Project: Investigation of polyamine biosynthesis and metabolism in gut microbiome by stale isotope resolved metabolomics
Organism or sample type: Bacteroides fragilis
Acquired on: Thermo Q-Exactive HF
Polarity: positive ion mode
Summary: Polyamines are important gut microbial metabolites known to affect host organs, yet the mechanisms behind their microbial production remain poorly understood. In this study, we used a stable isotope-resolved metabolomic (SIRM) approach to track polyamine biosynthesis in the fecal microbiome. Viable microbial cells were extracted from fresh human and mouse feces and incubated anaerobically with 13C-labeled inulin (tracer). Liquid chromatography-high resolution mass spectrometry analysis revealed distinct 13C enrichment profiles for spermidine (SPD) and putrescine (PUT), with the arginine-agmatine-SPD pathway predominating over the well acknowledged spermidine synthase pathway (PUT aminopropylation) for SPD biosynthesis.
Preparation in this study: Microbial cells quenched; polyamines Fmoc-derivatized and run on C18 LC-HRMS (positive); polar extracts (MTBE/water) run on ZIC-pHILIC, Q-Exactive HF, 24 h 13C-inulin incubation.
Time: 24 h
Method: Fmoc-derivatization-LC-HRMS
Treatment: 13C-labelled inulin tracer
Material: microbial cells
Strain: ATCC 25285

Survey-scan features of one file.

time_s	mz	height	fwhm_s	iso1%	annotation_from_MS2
823	150.0267	2.2e7	3	7
823	331.2842	2.2e7	10	19
823	481.3136	2.1e7	9	24
823	313.2736	2.0e7	9	21
823	441.3210	1.3e7	9	27
824	124.0871	1.6e7	5	-	C6H10N3+
840	124.0871	1.4e7	7	-
840	149.0234	2.0e7	7	-
847	547.2591	3.8e7	2	37
847	179.0855	1.3e7	3	14
847	533.2435	1.1e7	3	41	C34H33N2O4+
854	83.0610	1.2e7	5	5
856	547.2592	4.0e7	2	39
856	533.2435	1.2e7	2	41	C34H33N2O4+
856	179.0855	1.2e7	2	15
858	124.0871	1.9e7	4	-	C6H10N3+
858	83.0610	1.1e7	4	-
862	339.3450	1.9e8	27	-
862	226.1801	3.8e7	11	15	C13H24NO2+
862	228.1959	1.6e7	8	16
862	408.3083	1.1e7	9	24
864	124.0871	2.2e7	4	8
864	123.0793	1.0e7	2	8
867	547.2592	1.1e7	8	37
868	675.6759	7.2e7	19	50	C44H87N2O2+
868	124.0871	1.3e7	2	-
873	338.3412	7.9e8	27	-	FA 22:1 amide, C22H43NO [M+H]+
873	340.3484	2.3e7	27	-
873	321.3152	9.9e6	24	-
874	83.0609	9.1e6	2	-
879	124.0871	1.4e7	6	-	C6H10N3+
879	83.0610	9.5e6	8	-
881	547.2593	2.7e7	3	36
881	533.2436	1.0e7	3	38	C34H33N2O4+
884	228.1958	3.7e7	11	15	C13H26NO2+
884	226.1801	2.7e7	11	14	C13H24NO2+
884	244.1907	2.4e7	11	14	C13H26NO3+
885	83.0610	9.5e6	5	-
887	352.3394	2.0e7	29	23
887	334.3104	1.2e7	22	-	C22H40NO+
890	124.0871	1.2e7	5	-
891	214.2165	5.0e7	10	13
891	179.0855	1.7e7	14	15
891	436.2846	1.4e7	9	31	C28H38NO3+
891	663.4534	1.4e7	24	46
894	522.3579	4.7e7	14	40
894	300.2897	2.9e7	14	22
894	384.3471	2.0e7	13	25
894	524.3645	1.5e7	14	33
895	124.0871	1.6e7	5	-
895	83.0609	1.3e7	4	5
897	83.0610	9.8e6	2	7
900	556.5299	7.1e7	26	40
904	83.0610	1.0e7	5	-
907	124.0871	1.4e7	4	-	C6H10N3+
907	83.0610	1.1e7	3	-
911	83.0610	1.2e7	7	-
916	124.0871	1.8e7	4	-
924	83.0610	1.1e7	4	-
929	83.0610	1.5e7	2	-
933	284.2947	1.7e8	12	20
933	83.0610	1.4e7	4	-
936	124.0871	1.6e7	9	-	C6H10N3+
946	124.0871	2.1e7	3	-	C6H10N3+
951	310.3103	8.8e7	12	21
951	83.0610	1.9e7	5	-
954	83.0610	1.3e7	3	-
956	123.0793	1.3e7	3	6
958	228.2322	8.8e7	14	16
958	450.3002	2.3e7	14	34	C29H40NO3+
958	179.0855	1.8e7	17	15
958	467.3269	1.0e7	13	30
958	272.2220	1.0e7	13	16	C15H30NO3+
960	472.2822	2.2e7	14	33
960	488.2561	9.5e6	14	32
961	124.0871	1.4e7	4	10	C6H10N3+
962	83.0610	2.0e7	13	-
963	359.3155	1.2e7	16	-	MG 18:0, C21H42O4 [M+H]+
967	340.3574	5.2e7	30	23	C22H46NO+
978	124.0871	1.2e7	4	-	C6H10N3+
979	83.0610	9.8e6	4	-
982	336.3260	6.1e7	14	24	C22H42NO+
982	366.3730	3.9e7	29	-
985	367.3765	1.0e7	29	13
993	124.0871	1.2e7	3	6	C6H10N3+
996	82.5377	1.3e7	3	-
996	90.5264	1.1e7	3	-
999	125.9864	3.1e7	2	-
999	90.5263	8.4e7	3	-
999	102.0342	7.2e7	3	-
999	81.5212	1.6e7	4	-
1002	81.5212	1.3e7	2	-
1002	111.0394	2.0e7	7	-
1003	84.9602	2.6e7	2	-
1004	91.0279	9.4e6	6	-
1004	90.5264	2.3e8	9	0
1004	102.0342	2.2e8	2	0
1004	125.9864	9.1e7	5	-
1004	167.0129	8.5e7	3	5
1004	81.5212	4.8e7	3	-
1004	82.5377	3.5e7	8	-
1004	94.0455	3.4e7	8	2
1004	102.5359	2.1e7	2	-
1004	123.0406	1.9e7	11	14
1004	91.0280	1.7e7	11	-
1004	255.9442	1.6e7	7	6
1004	122.5473	1.2e7	2	-
1004	151.0353	1.1e7	12	4
1004	139.0179	1.0e7	4	5
1004	111.0206	1.0e7	11	-
1005	99.5316	1.1e8	15	0
1005	111.0394	5.6e7	6	-
1005	185.0235	1.3e7	13	-
1005	97.9918	1.6e7	5	-
1006	143.9969	3.0e7	7	3
1006	214.9176	9.7e6	9	-
1006	84.9603	2.8e7	12	1
1007	143.9969	2.7e7	7	-
1008	123.0406	1.0e7	7	-
1008	167.0129	4.9e7	6	-
1010	102.5095	1.2e7	5	-
1011	97.9918	1.4e7	8	3
1011	231.9710	1.6e7	11	5
1011	144.9822	1.6e7	20	-
1012	102.0135	1.3e7	3	-
1012	102.5095	1.2e7	5	-
1013	130.0081	1.8e7	3	-
1014	98.5125	9.9e6	8	-
1014	120.0238	2.8e7	4	-
1014	161.0502	1.5e7	5	-
1016	84.9603	1.2e7	4	-
1016	118.9842	8.9e6	15	-
1017	102.0135	3.4e7	5	-
1017	102.5095	1.1e7	3	-
1017	90.5264	6.6e7	4	-
1017	139.4972	9.4e6	15	-
1018	99.5316	4.6e7	4	-
1018	102.0342	2.7e7	5	-
1019	102.5095	9.8e6	11	-
1019	82.5377	8.8e6	13	-
1020	130.0081	3.6e7	10	-
1021	143.0396	1.7e8	27	5
1021	90.5264	4.4e7	3	-
1021	99.5316	3.3e7	6	-
1021	161.0502	1.9e7	19	-
1021	194.9662	9.6e6	27	-
1022	120.0238	5.7e7	8	-
1022	102.0135	4.4e7	6	-
1022	98.5125	1.1e7	3	-
1022	111.0394	1.1e7	4	-
1024	158.0029	1.2e8	15	5
1024	176.0135	1.2e7	48	-
1024	222.9610	9.4e6	33	-
1026	90.5264	3.3e7	5	-
1026	99.5316	2.6e7	3	-
1026	148.0186	1.0e7	23	-
1027	120.0238	6.4e7	14	-
1028	98.5125	1.4e7	3	-
1028	199.0295	1.1e7	28	-
1029	130.0081	3.7e7	14	4
1029	102.0342	1.5e7	3	-
1029	111.0395	1.1e7	4	-
1030	98.5125	1.5e7	3	-
1031	158.0029	1.1e8	9	-
1032	99.5316	1.9e7	4	-
1032	125.9865	1.1e7	5	-
1033	98.5125	1.8e7	3	-
1035	99.5316	2.0e7	2	-
1036	98.5125	1.9e7	3	-
1039	99.5316	1.3e7	8	-
1039	120.0238	5.7e7	24	-
1040	130.0081	3.3e7	24	-
1040	90.5264	1.4e7	2	-
1041	158.0029	9.7e7	9	-
1043	102.0134	3.3e7	10	-
1043	90.5264	1.2e7	3	-
1045	113.9640	1.2e7	46	-
1047	98.5125	1.7e7	6	-
1049	90.5264	1.1e7	7	-
1053	102.0134	3.0e7	8	-
1056	98.5125	1.3e7	7	-
1060	102.0134	2.2e7	5	-
1062	158.0029	5.0e7	2	-
1062	130.0081	2.4e7	2	-
1062	98.5125	1.2e7	2	-
1063	120.0238	4.6e7	5	-
1067	158.0029	5.7e7	5	-
1069	102.0134	1.9e7	5	-
1070	120.0238	4.1e7	8	-
1074	102.0134	1.7e7	4	-
1075	158.0029	5.4e7	8	-
1078	158.0029	4.7e7	4	-
1079	120.0238	3.7e7	4	-
1079	130.0081	2.0e7	4	-
1081	120.0238	4.0e7	6	-
1084	143.0396	3.2e7	37	-
1084	130.0081	2.1e7	6	-
1086	158.0029	4.6e7	13	-
1092	120.0238	3.7e7	9	-
1092	130.0081	2.1e7	9	-
1092	102.0134	1.5e7	7	-
1094	158.0028	4.8e7	2	-
1096	102.0134	1.4e7	2	-
1098	120.0238	3.5e7	8	-
1099	130.0080	1.9e7	6	-
1103	158.0029	4.4e7	3	-
1103	130.0081	1.9e7	3	-
1106	130.0081	1.9e7	4	-
1106	102.0135	1.4e7	4	-
1109	158.0029	4.5e7	12	-
1114	120.0238	3.3e7	5	-
1116	102.0134	1.4e7	5	-
1118	120.0238	3.4e7	3	-
1118	130.0081	1.9e7	3	-
1121	130.0081	1.8e7	5	-
1121	102.0134	1.3e7	4	-
1122	120.0238	3.1e7	5	-
1127	120.0238	3.3e7	12	-
1127	143.0397	2.5e7	79	-
1127	102.0134	1.3e7	8	-
1127	130.0081	1.9e7	12	-
1128	158.0029	4.5e7	31	-
1142	120.0238	3.5e7	11	-
1142	130.0081	1.9e7	11	-
1142	102.0134	1.4e7	12	-
1149	102.0134	1.2e7	3	-
1150	158.0029	4.2e7	8	-
1152	120.0238	3.1e7	10	-
1152	130.0081	1.7e7	10	-
1152	102.0134	1.3e7	5	-
1158	102.0134	1.3e7	6	-
1159	158.0029	4.1e7	7	-
1162	120.0238	3.3e7	8	-
1162	102.0135	1.3e7	9	-
1165	158.0029	3.9e7	3	-
1167	158.0029	4.0e7	3	-
1172	158.0029	4.2e7	11	-
1173	120.0238	3.3e7	19	-
1173	130.0081	1.7e7	5	-
1173	102.0135	1.2e7	7	-
1177	130.0081	1.7e7	6	-
1181	130.0081	1.7e7	5	-
1184	102.0134	1.2e7	11	-
1187	120.0238	3.2e7	3	-
1190	158.0029	3.9e7	9	-
1191	120.0238	3.1e7	6	-
1195	120.0238	3.3e7	3	-
